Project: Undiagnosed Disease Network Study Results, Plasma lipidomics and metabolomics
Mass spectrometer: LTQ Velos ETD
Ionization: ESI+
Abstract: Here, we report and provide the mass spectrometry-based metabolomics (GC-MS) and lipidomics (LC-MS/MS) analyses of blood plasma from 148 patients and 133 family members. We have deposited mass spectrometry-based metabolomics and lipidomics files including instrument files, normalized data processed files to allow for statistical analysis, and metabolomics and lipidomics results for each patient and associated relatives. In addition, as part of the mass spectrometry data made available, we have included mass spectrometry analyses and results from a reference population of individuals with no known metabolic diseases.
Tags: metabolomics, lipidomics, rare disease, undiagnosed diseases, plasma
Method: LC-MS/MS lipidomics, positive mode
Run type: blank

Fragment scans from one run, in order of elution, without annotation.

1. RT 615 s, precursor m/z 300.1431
154.1660 ... 29, 179.0276 ... 26, 189.0927 ... 34, 191.0855 ... 31, 236.2560 ... 63, 237.1467 ... 42, 240.1184 ... 123, 254.1333 ... 55, 256.0142 ... 57, 256.8936 ... 29, 258.1817 ... 35, 259.1321 ... 28, 264.2042 ... 39, 265.2864 ... 45, 268.2263 ... 109, 278.0420 ... 27, 282.2041 ... 490, 283.1396 ... 999

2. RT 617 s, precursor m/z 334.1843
97.0964 ... 572, 99.0439 ... 409, 100.9687 ... 439, 109.1229 ... 231, 111.0384 ... 336, 112.9677 ... 505, 115.0694 ... 378, 122.9915 ... 219, 149.1538 ... 387, 156.9836 ... 265, 167.0993 ... 284, 169.1086 ... 318, 171.0314 ... 696, 204.0893 ... 188, 257.1034 ... 238, 299.1655 ... 286, 316.2013 ... 504, 317.1618 ... 999

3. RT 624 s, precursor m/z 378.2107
97.0727 ... 185, 99.0319 ... 279, 109.1507 ... 134, 112.9721 ... 130, 115.0404 ... 126, 122.8989 ... 185, 124.9671 ... 116, 157.0590 ... 190, 248.1668 ... 178, 275.1135 ... 109, 293.1338 ... 161, 318.2130 ... 221, 320.6587 ... 107, 334.1306 ... 157, 342.1499 ... 150, 343.2195 ... 182, 360.2198 ... 999, 361.2567 ... 781

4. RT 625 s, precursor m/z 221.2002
109.0794 ... 97, 110.9751 ... 48, 113.0427 ... 108, 123.0658 ... 104, 125.0897 ... 65, 137.0855 ... 34, 138.0287 ... 35, 155.0128 ... 44, 159.1422 ... 47, 161.0586 ... 138, 163.0752 ... 196, 165.0389 ... 81, 175.0012 ... 304, 177.1541 ... 63, 178.9911 ... 180, 193.1630 ... 82, 203.0885 ... 999, 204.0536 ... 131

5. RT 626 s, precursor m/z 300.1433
122.0863 ... 36, 165.0419 ... 28, 168.0503 ... 30, 168.9135 ... 34, 212.1450 ... 51, 223.0703 ... 37, 226.0755 ... 25, 240.2299 ... 128, 241.1107 ... 83, 256.2327 ... 21, 258.2888 ... 31, 258.8962 ... 31, 265.1418 ... 54, 272.2781 ... 26, 282.2502 ... 428, 283.2063 ... 999

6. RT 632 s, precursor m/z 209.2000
100.0689 ... 53, 109.1415 ... 34, 110.9976 ... 42, 113.0788 ... 51, 123.0305 ... 42, 134.9675 ... 38, 137.9527 ... 36, 139.1337 ... 122, 149.0303 ... 327, 151.0653 ... 92, 153.1107 ... 67, 163.1054 ... 145, 166.1584 ... 104, 167.0737 ... 391, 177.1298 ... 37, 181.0735 ... 111, 182.2207 ... 146, 191.0442 ... 999

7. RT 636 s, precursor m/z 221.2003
111.0904 ... 41, 113.0350 ... 111, 121.1361 ... 76, 123.0443 ... 35, 125.1160 ... 49, 133.1445 ... 72, 151.0508 ... 25, 161.0446 ... 178, 161.8011 ... 69, 163.0837 ... 272, 163.9585 ... 38, 165.1789 ... 179, 175.1227 ... 258, 177.0841 ... 29, 179.9521 ... 55, 189.0754 ... 103, 203.0938 ... 999, 204.0333 ... 113

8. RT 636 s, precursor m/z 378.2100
95.0835 ... 344, 97.0645 ... 551, 99.0433 ... 999, 108.9030 ... 301, 113.0595 ... 503, 115.0747 ... 500, 120.0935 ... 319, 123.0796 ... 618, 142.0981 ... 590, 221.0764 ... 370, 247.0908 ... 301, 267.3196 ... 289, 301.7002 ... 388, 333.4153 ... 351

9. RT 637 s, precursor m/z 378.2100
97.0508 ... 170, 99.1289 ... 177, 113.0809 ... 185, 115.1335 ... 133, 123.0669 ... 223, 140.9903 ... 92, 155.1177 ... 107, 157.0024 ... 164, 179.9734 ... 148, 276.2720 ... 156, 293.1405 ... 115, 317.3187 ... 97, 318.2085 ... 231, 336.0317 ... 90, 342.1413 ... 128, 343.2537 ... 237, 360.3352 ... 999, 361.2049 ... 558

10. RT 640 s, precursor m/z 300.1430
115.0577 ... 53, 123.1532 ... 45, 151.1313 ... 31, 192.1098 ... 37, 199.2096 ... 33, 201.0222 ... 27, 223.2576 ... 42, 226.1974 ... 36, 236.2753 ... 43, 239.2449 ... 46, 242.7384 ... 58, 257.2072 ... 42, 260.1808 ... 31, 264.0827 ... 110, 265.2244 ... 75, 268.2743 ... 35, 282.1540 ... 470, 283.1819 ... 999

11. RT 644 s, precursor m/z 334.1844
96.9788 ... 598, 99.0793 ... 280, 101.0742 ... 355, 109.0469 ... 346, 110.9612 ... 284, 112.9860 ... 353, 115.0152 ... 381, 123.0835 ... 272, 149.0366 ... 416, 157.1510 ... 159, 167.0104 ... 420, 169.0474 ... 416, 170.9935 ... 489, 204.1456 ... 172, 274.2711 ... 227, 299.1945 ... 296, 316.2023 ... 575, 317.1589 ... 999

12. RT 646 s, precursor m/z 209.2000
109.1356 ... 25, 113.0096 ... 27, 121.1586 ... 43, 135.0945 ... 86, 136.9195 ... 50, 139.1400 ... 92, 145.1333 ... 25, 147.0147 ... 34, 149.0297 ... 311, 151.0850 ... 216, 152.1958 ... 75, 153.1169 ... 70, 163.0925 ... 162, 165.1428 ... 37, 166.1941 ... 30, 167.1418 ... 299, 182.2055 ... 161, 191.1102 ... 999

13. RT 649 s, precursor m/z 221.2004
109.1147 ... 47, 113.0252 ... 68, 123.1528 ... 49, 125.1620 ... 70, 133.0345 ... 32, 136.0999 ... 41, 137.1374 ... 93, 161.0786 ... 235, 162.1511 ... 67, 163.0860 ... 250, 165.1760 ... 33, 175.0829 ... 187, 177.1930 ... 107, 179.0271 ... 158, 185.1922 ... 129, 193.2183 ... 77, 203.1854 ... 999, 203.9850 ... 39

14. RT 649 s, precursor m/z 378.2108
97.0646 ... 999, 99.0438 ... 615, 115.0752 ... 588, 141.0900 ... 585, 147.1051 ... 289, 200.8717 ... 299, 222.2398 ... 313, 307.7802 ... 319, 329.1087 ... 305, 360.2006 ... 361, 360.2655 ... 336

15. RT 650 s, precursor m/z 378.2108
97.0850 ... 201, 99.0482 ... 133, 113.0739 ... 196, 115.0325 ... 259, 123.0526 ... 183, 137.0878 ... 109, 157.1530 ... 162, 231.1038 ... 137, 248.1066 ... 178, 290.2966 ... 119, 315.1495 ... 217, 318.2460 ... 235, 319.2220 ... 183, 337.2907 ... 131, 342.0670 ... 190, 343.1507 ... 354, 360.2385 ... 999, 361.2109 ... 666

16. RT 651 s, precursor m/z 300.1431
141.1754 ... 27, 167.1676 ... 31, 169.0811 ... 30, 223.1320 ... 46, 225.0133 ... 53, 237.0304 ... 41, 239.9167 ... 121, 240.9605 ... 114, 242.1768 ... 38, 242.9403 ... 42, 246.2094 ... 35, 255.2393 ... 42, 256.1630 ... 67, 258.2809 ... 31, 264.1936 ... 67, 272.2155 ... 30, 282.2884 ... 510, 283.1277 ... 999

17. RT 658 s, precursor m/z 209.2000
99.1106 ... 44, 113.0516 ... 84, 123.0950 ... 35, 124.0742 ... 41, 124.9986 ... 35, 135.0480 ... 50, 138.9804 ... 65, 149.0458 ... 335, 151.0674 ... 105, 152.0415 ... 53, 153.0971 ... 80, 163.0330 ... 170, 167.0554 ... 329, 173.1019 ... 67, 177.0865 ... 37, 181.1497 ... 38, 182.1988 ... 177, 191.0735 ... 999

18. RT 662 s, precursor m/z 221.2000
109.1347 ... 97, 113.0313 ... 38, 121.0525 ... 38, 125.1693 ... 40, 136.9996 ... 87, 149.1237 ... 50, 151.0713 ... 76, 159.2057 ... 41, 161.0174 ... 203, 162.1154 ... 27, 163.1750 ... 217, 164.1609 ... 67, 175.0653 ... 177, 177.2072 ... 61, 179.1073 ... 87, 193.0607 ... 103, 203.0949 ... 999, 204.0985 ... 60

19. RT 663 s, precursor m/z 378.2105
99.0432 ... 999, 111.0800 ... 339, 113.0593 ... 290, 115.0748 ... 497, 123.0787 ... 518, 141.0911 ... 336, 157.0590 ... 279, 210.8581 ... 311, 237.1271 ... 336, 245.9038 ... 342, 247.9200 ... 290, 334.9773 ... 299, 360.2193 ... 395, 360.2830 ... 404

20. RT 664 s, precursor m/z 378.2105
97.1349 ... 144, 99.0550 ... 218, 113.0099 ... 166, 115.1031 ... 165, 123.1228 ... 196, 140.9649 ... 146, 152.0773 ... 191, 157.0761 ... 163, 195.0746 ... 216, 248.1327 ... 266, 291.0821 ... 221, 293.1344 ... 238, 318.2295 ... 117, 320.1478 ... 120, 337.0631 ... 127, 343.1920 ... 157, 360.2786 ... 999, 361.2287 ... 808

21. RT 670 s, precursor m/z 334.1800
97.0250 ... 451, 99.1134 ... 261, 101.0473 ... 515, 109.0670 ... 203, 113.0725 ... 315, 114.9867 ... 309, 123.0752 ... 189, 149.0456 ... 257, 157.1236 ... 214, 166.9916 ... 203, 169.0510 ... 320, 171.0915 ... 361, 257.2827 ... 159, 271.1353 ... 132, 274.2049 ... 175, 299.2586 ... 228, 316.2731 ... 427, 317.2104 ... 999

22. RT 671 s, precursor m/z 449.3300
141.0690 ... 138, 142.0615 ... 102, 290.1335 ... 117, 309.2467 ... 85, 361.2937 ... 106, 375.2941 ... 124, 377.1476 ... 85, 386.1060 ... 116, 387.1280 ... 85, 389.1253 ... 352, 391.1797 ... 226, 392.9163 ... 90, 405.1612 ... 96, 413.2789 ... 171, 431.2570 ... 999, 432.2989 ... 141, 438.3024 ... 92, 449.3359 ... 268

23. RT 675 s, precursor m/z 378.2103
97.0640 ... 999, 99.0436 ... 934, 111.0796 ... 482, 113.0589 ... 724, 123.0802 ... 495, 141.0908 ... 908, 237.1485 ... 445, 334.7436 ... 443, 354.2854 ... 525

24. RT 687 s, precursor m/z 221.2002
109.1416 ... 61, 110.9852 ... 125, 113.0010 ... 95, 123.0020 ... 107, 159.0311 ... 52, 161.1131 ... 149, 162.0487 ... 67, 163.0628 ... 177, 164.0851 ... 66, 165.0501 ... 208, 167.0819 ... 55, 175.1348 ... 317, 177.0806 ... 107, 179.1022 ... 293, 189.0094 ... 45, 193.0318 ... 208, 203.0680 ... 999, 204.2448 ... 87

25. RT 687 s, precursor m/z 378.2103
97.0642 ... 774, 99.0435 ... 999, 115.0744 ... 515, 123.0793 ... 605, 131.0701 ... 331, 138.0290 ... 290, 254.2885 ... 320, 262.0370 ... 301, 360.2746 ... 260

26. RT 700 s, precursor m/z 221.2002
109.0439 ... 48, 113.0529 ... 73, 121.0437 ... 65, 123.0281 ... 95, 124.9484 ... 39, 133.0486 ... 133, 147.1408 ... 72, 149.0663 ... 81, 151.0166 ... 61, 161.1419 ... 131, 163.0955 ... 161, 165.1285 ... 77, 175.1309 ... 500, 179.0481 ... 223, 189.0859 ... 45, 193.1257 ... 104, 203.0538 ... 999, 204.1891 ... 70

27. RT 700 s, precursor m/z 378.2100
97.0639 ... 616, 99.0431 ... 999, 113.0592 ... 425, 115.0746 ... 477, 123.0801 ... 509, 130.9438 ... 318, 141.0899 ... 758, 214.2217 ... 296, 234.7409 ... 305, 359.4216 ... 284, 360.2137 ... 336, 360.2746 ... 391, 366.7285 ... 332

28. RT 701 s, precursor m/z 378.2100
95.1054 ... 186, 97.0800 ... 322, 99.0422 ... 471, 101.0737 ... 222, 112.9734 ... 177, 115.0320 ... 358, 123.0262 ... 285, 140.9863 ... 217, 156.9460 ... 299, 171.1375 ... 152, 248.0270 ... 152, 293.0752 ... 184, 315.1508 ... 170, 317.3586 ... 149, 318.1969 ... 258, 343.1212 ... 406, 360.2488 ... 959, 361.1743 ... 999

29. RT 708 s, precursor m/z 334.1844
97.0416 ... 396, 98.9437 ... 218, 101.0139 ... 448, 109.0437 ... 276, 111.0814 ... 193, 113.0256 ... 348, 114.9969 ... 271, 123.1022 ... 197, 138.9884 ... 199, 141.0188 ... 155, 148.9794 ... 250, 156.9794 ... 148, 166.9797 ... 147, 169.0098 ... 272, 171.0288 ... 394, 299.0576 ... 221, 316.2259 ... 500, 317.1185 ... 999

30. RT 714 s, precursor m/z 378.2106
99.0430 ... 999, 115.0747 ... 584, 123.0791 ... 529, 139.8987 ... 503, 141.0917 ... 570, 175.0853 ... 431, 208.8644 ... 421, 286.3484 ... 471, 360.2869 ... 575

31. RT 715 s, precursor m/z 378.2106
96.9804 ... 334, 99.0247 ... 296, 111.0958 ... 164, 115.0078 ... 247, 122.9589 ... 184, 139.0393 ... 140, 141.0783 ... 227, 157.1540 ... 144, 248.2065 ... 256, 271.2523 ... 196, 290.2663 ... 134, 292.9926 ... 254, 315.1115 ... 140, 317.8835 ... 368, 318.9438 ... 203, 343.2865 ... 214, 360.2191 ... 999, 361.2055 ... 699

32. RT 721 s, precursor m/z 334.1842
95.0697 ... 120, 97.1126 ... 340, 99.0863 ... 175, 101.0533 ... 353, 109.0632 ... 283, 111.0401 ... 183, 113.0708 ... 248, 114.9950 ... 313, 122.9842 ... 121, 131.0283 ... 161, 141.1249 ... 116, 149.0799 ... 223, 157.0605 ... 110, 167.0308 ... 273, 169.1249 ... 323, 171.1064 ... 386, 316.3561 ... 370, 317.2083 ... 999

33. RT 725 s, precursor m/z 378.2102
97.0637 ... 999, 99.0437 ... 823, 115.0749 ... 556, 123.0797 ... 497, 149.1698 ... 461, 220.9686 ... 366, 241.2088 ... 334, 270.2445 ... 387, 313.1855 ... 409, 323.8630 ... 311, 360.1198 ... 406, 360.1768 ... 324

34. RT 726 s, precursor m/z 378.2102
97.1224 ... 171, 99.0407 ... 335, 110.9120 ... 122, 113.0786 ... 221, 115.1114 ... 113, 123.0095 ... 242, 130.9911 ... 92, 157.0818 ... 150, 195.0424 ... 177, 248.1930 ... 420, 293.1031 ... 246, 315.1377 ... 92, 318.1974 ... 290, 320.2139 ... 142, 337.1178 ... 97, 343.1263 ... 125, 360.2198 ... 999, 361.1753 ... 518

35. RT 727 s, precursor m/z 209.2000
83.1091 ... 25, 94.9980 ... 38, 109.0683 ... 33, 113.0721 ... 95, 121.0890 ... 29, 135.1219 ... 108, 139.1169 ... 60, 148.9724 ... 477, 150.9495 ... 75, 152.1097 ... 121, 153.0953 ... 90, 163.0966 ... 57, 167.0997 ... 332, 173.0506 ... 36, 176.9730 ... 38, 181.0353 ... 51, 182.1797 ... 160, 191.0544 ... 999

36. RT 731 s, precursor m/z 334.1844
97.0916 ... 297, 98.9622 ... 144, 100.9843 ... 278, 109.0517 ... 180, 111.1127 ... 110, 112.9950 ... 238, 115.0739 ... 279, 123.0944 ... 142, 139.1685 ... 118, 141.0633 ... 116, 149.0646 ... 271, 155.0148 ... 84, 157.1363 ... 109, 167.0803 ... 207, 169.0684 ... 234, 171.1147 ... 319, 316.2249 ... 287, 317.1620 ... 999

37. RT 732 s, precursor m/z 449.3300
141.0342 ... 140, 142.1518 ... 100, 290.2870 ... 73, 291.1564 ... 98, 308.1886 ... 58, 309.2503 ... 57, 335.0437 ... 71, 364.0992 ... 94, 387.2420 ... 95, 389.2423 ... 266, 391.1278 ... 123, 403.3128 ... 84, 405.1419 ... 120, 413.3342 ... 151, 414.2584 ... 96, 431.2422 ... 999, 432.1632 ... 195, 449.3301 ... 186

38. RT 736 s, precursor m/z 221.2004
111.0858 ... 73, 123.1361 ... 57, 125.0552 ... 76, 133.0693 ... 33, 136.0020 ... 27, 137.1342 ... 35, 139.0058 ... 25, 147.1374 ... 46, 161.1344 ... 227, 164.0909 ... 23, 165.1200 ... 107, 175.1801 ... 252, 177.1662 ... 44, 179.1392 ... 192, 189.1775 ... 39, 193.1617 ... 197, 203.1134 ... 999, 204.1039 ... 104

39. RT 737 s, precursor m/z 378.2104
97.0642 ... 718, 99.0431 ... 999, 115.0755 ... 705, 123.0807 ... 460, 126.0386 ... 421, 137.9972 ... 380, 141.0907 ... 471, 210.8706 ... 481, 214.0888 ... 323, 300.9422 ... 340, 330.3282 ... 412, 360.1815 ... 449, 360.2098 ... 371

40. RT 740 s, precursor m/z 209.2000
100.1049 ... 76, 109.0043 ... 95, 121.0459 ... 53, 124.0850 ... 62, 127.0039 ... 27, 139.0519 ... 71, 144.9388 ... 28, 148.9840 ... 352, 151.0904 ... 107, 152.0834 ... 141, 153.0074 ... 95, 163.0930 ... 77, 167.0133 ... 405, 167.9990 ... 39, 173.0699 ... 56, 181.0961 ... 142, 191.0815 ... 999, 192.1901 ... 69

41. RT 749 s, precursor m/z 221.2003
109.1157 ... 56, 110.9770 ... 152, 113.0935 ... 78, 123.1136 ... 119, 125.0961 ... 110, 133.1566 ... 61, 135.1788 ... 64, 151.0524 ... 101, 161.1888 ... 132, 162.1622 ... 135, 163.1096 ... 122, 175.1745 ... 197, 175.8373 ... 58, 177.1797 ... 69, 179.1137 ... 237, 193.0999 ... 116, 203.1424 ... 999, 204.0398 ... 54

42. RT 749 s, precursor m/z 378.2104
97.0643 ... 824, 99.0436 ... 999, 101.0600 ... 629, 103.1338 ... 399, 103.9940 ... 556, 111.0801 ... 815, 113.0590 ... 466, 115.0749 ... 674, 123.0803 ... 790, 141.0910 ... 783, 148.0655 ... 466, 152.0557 ... 446, 314.6688 ... 426, 315.7733 ... 456, 326.3616 ... 483, 360.1406 ... 431, 360.1846 ... 530, 360.2044 ... 533

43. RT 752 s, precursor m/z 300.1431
165.1528 ... 25, 168.0506 ... 22, 181.1250 ... 22, 183.0386 ... 32, 209.1776 ... 38, 221.1519 ... 54, 231.9611 ... 31, 240.1708 ... 77, 241.1318 ... 52, 250.1360 ... 36, 255.0862 ... 42, 265.3022 ... 45, 280.8866 ... 28, 282.0722 ... 232, 283.1991 ... 999

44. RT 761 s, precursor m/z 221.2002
119.0900 ... 84, 123.1254 ... 59, 124.1643 ... 41, 133.0516 ... 78, 137.1370 ... 84, 151.1799 ... 33, 161.0664 ... 260, 162.0574 ... 43, 163.0447 ... 178, 175.1942 ... 276, 177.1342 ... 135, 178.1827 ... 41, 179.1748 ... 297, 180.1784 ... 24, 189.1293 ... 49, 190.2310 ... 31, 193.1503 ... 144, 203.2342 ... 999

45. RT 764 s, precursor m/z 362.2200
97.1201 ... 57, 98.9902 ... 189, 111.0679 ... 50, 112.9844 ... 126, 115.1407 ... 82, 123.1299 ... 55, 139.0251 ... 54, 157.0706 ... 94, 276.9429 ... 47, 299.2401 ... 97, 302.1148 ... 222, 303.0376 ... 96, 305.1557 ... 68, 319.1183 ... 55, 327.2350 ... 191, 333.6594 ... 54, 344.2462 ... 301, 345.2174 ... 999

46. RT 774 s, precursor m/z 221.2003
98.9589 ... 45, 109.1276 ... 38, 112.9842 ... 48, 121.0822 ... 39, 125.0210 ... 72, 133.1515 ... 44, 147.1319 ... 101, 149.0729 ... 45, 151.0616 ... 84, 161.1319 ... 109, 163.1588 ... 85, 175.1309 ... 245, 177.0869 ... 89, 179.0948 ... 135, 188.9728 ... 69, 193.0951 ... 124, 203.1236 ... 999, 204.1250 ... 98

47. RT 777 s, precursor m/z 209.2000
99.0672 ... 41, 100.1266 ... 41, 109.0828 ... 32, 113.0597 ... 78, 123.1472 ... 43, 133.1029 ... 45, 135.0978 ... 112, 139.1595 ... 94, 148.9862 ... 358, 151.1281 ... 191, 152.1913 ... 115, 153.0912 ... 81, 163.1416 ... 80, 167.1616 ... 347, 177.1617 ... 40, 181.1615 ... 86, 191.0802 ... 999, 192.1307 ... 73

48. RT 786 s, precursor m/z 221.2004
109.0856 ... 66, 111.0489 ... 57, 113.0592 ... 30, 125.0514 ... 58, 133.0647 ... 38, 149.0841 ... 82, 161.0532 ... 155, 161.9578 ... 72, 163.1299 ... 210, 165.2094 ... 86, 175.1129 ... 313, 177.0557 ... 85, 179.0857 ... 174, 179.9473 ... 69, 189.1484 ... 29, 193.1403 ... 101, 203.1060 ... 999, 204.0569 ... 94

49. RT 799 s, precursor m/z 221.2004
95.0981 ... 23, 96.9978 ... 34, 111.1376 ... 30, 112.9932 ... 29, 125.1388 ... 33, 136.1184 ... 31, 151.1454 ... 34, 161.1483 ... 245, 163.1145 ... 172, 165.2100 ... 64, 175.1336 ... 198, 177.0991 ... 47, 193.1408 ... 110, 203.1270 ... 999, 204.1361 ... 72

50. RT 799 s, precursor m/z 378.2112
97.0642 ... 849, 99.0438 ... 999, 113.0603 ... 511, 115.0748 ... 894, 122.0446 ... 440, 142.0979 ... 478, 224.1093 ... 330, 232.1023 ... 374, 324.1082 ... 395, 360.1870 ... 409, 360.2875 ... 495

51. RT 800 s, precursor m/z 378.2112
97.1176 ... 278, 99.0544 ... 365, 101.0805 ... 207, 111.0779 ... 240, 112.9865 ... 134, 115.0443 ... 197, 123.0164 ... 235, 157.0988 ... 200, 248.1514 ... 243, 293.0302 ... 436, 318.2643 ... 403, 327.2924 ... 145, 342.0800 ... 175, 343.1999 ... 224, 350.4186 ... 177, 355.0173 ... 134, 360.2961 ... 892, 361.2966 ... 999

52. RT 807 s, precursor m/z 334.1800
97.0859 ... 472, 99.0822 ... 278, 101.0468 ... 506, 108.9905 ... 178, 111.0373 ... 183, 113.0749 ... 405, 115.0575 ... 334, 123.1062 ... 245, 149.0894 ... 281, 157.0891 ... 149, 167.1008 ... 208, 169.1509 ... 362, 171.1477 ... 451, 204.1206 ... 219, 257.1689 ... 175, 274.2113 ... 204, 299.2342 ... 258, 317.2547 ... 999

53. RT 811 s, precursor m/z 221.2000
95.0963 ... 43, 109.1442 ... 68, 121.0539 ... 87, 123.0909 ... 33, 124.9709 ... 92, 133.1339 ... 75, 136.1765 ... 39, 149.1124 ... 116, 151.1429 ... 74, 160.9876 ... 151, 163.0726 ... 196, 164.9405 ... 105, 175.1249 ... 470, 177.1068 ... 72, 179.1810 ... 243, 185.1809 ... 109, 193.1020 ... 91, 203.1090 ... 999

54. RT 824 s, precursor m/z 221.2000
109.0402 ... 31, 111.0667 ... 100, 113.0719 ... 32, 122.9593 ... 48, 125.0649 ... 31, 133.0368 ... 56, 150.1400 ... 61, 159.1955 ... 49, 161.0576 ... 195, 162.9432 ... 120, 165.1544 ... 49, 175.0928 ... 246, 179.0743 ... 225, 185.0286 ... 65, 193.1009 ... 135, 197.1194 ... 39, 203.0622 ... 999, 204.0969 ... 128

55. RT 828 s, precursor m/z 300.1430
153.9668 ... 27, 165.0554 ... 38, 170.8826 ... 21, 198.1022 ... 38, 207.0094 ... 23, 211.8736 ... 40, 236.8600 ... 31, 240.2390 ... 143, 241.1196 ... 26, 254.1048 ... 24, 255.2092 ... 69, 258.1910 ... 21, 259.0207 ... 23, 264.2091 ... 52, 265.1824 ... 36, 272.1190 ... 29, 282.1210 ... 434, 283.1108 ... 999

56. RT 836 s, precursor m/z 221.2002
105.0670 ... 61, 109.0309 ... 76, 113.1485 ... 74, 125.0778 ... 122, 137.0642 ... 84, 145.0478 ... 68, 148.9806 ... 83, 161.1344 ... 184, 161.8862 ... 108, 163.1603 ... 314, 164.0366 ... 91, 165.0724 ... 237, 175.1744 ... 388, 179.1109 ... 242, 185.1408 ... 57, 193.1829 ... 310, 203.0995 ... 999, 204.0384 ... 210

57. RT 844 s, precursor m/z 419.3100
113.0610 ... 39, 127.0540 ... 457, 141.0531 ... 37, 148.9518 ... 367, 261.1136 ... 43, 273.7923 ... 21, 275.0782 ... 999, 289.2727 ... 47, 293.1520 ... 225, 359.2277 ... 35, 401.2333 ... 145, 402.3475 ... 49

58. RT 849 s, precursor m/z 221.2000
109.1140 ... 65, 111.0590 ... 33, 113.0391 ... 81, 119.0959 ... 60, 122.9065 ... 67, 125.0777 ... 53, 127.0831 ... 29, 133.1378 ... 63, 149.1292 ... 53, 151.1389 ... 36, 161.1431 ... 153, 163.0979 ... 207, 175.1701 ... 141, 177.1196 ... 61, 179.0837 ... 150, 193.1812 ... 161, 203.1506 ... 999, 204.1355 ... 99

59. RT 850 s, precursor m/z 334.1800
97.0682 ... 442, 98.9726 ... 307, 101.0263 ... 605, 109.0887 ... 466, 111.0601 ... 269, 113.0564 ... 529, 115.0757 ... 485, 122.9770 ... 209, 149.0145 ... 209, 156.9662 ... 293, 167.1070 ... 318, 169.0812 ... 417, 171.0648 ... 504, 271.2731 ... 205, 274.1025 ... 221, 299.1814 ... 336, 316.3001 ... 645, 317.2443 ... 999

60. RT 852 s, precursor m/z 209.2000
100.0467 ... 59, 111.1425 ... 42, 113.0579 ... 53, 133.1171 ... 40, 135.0766 ... 43, 139.1277 ... 53, 149.0267 ... 316, 151.0878 ... 128, 152.1541 ... 43, 153.0626 ... 40, 163.0416 ... 126, 167.1128 ... 386, 173.0781 ... 130, 177.1356 ... 35, 181.1714 ... 74, 182.1826 ... 195, 191.0778 ... 999, 192.0889 ... 107
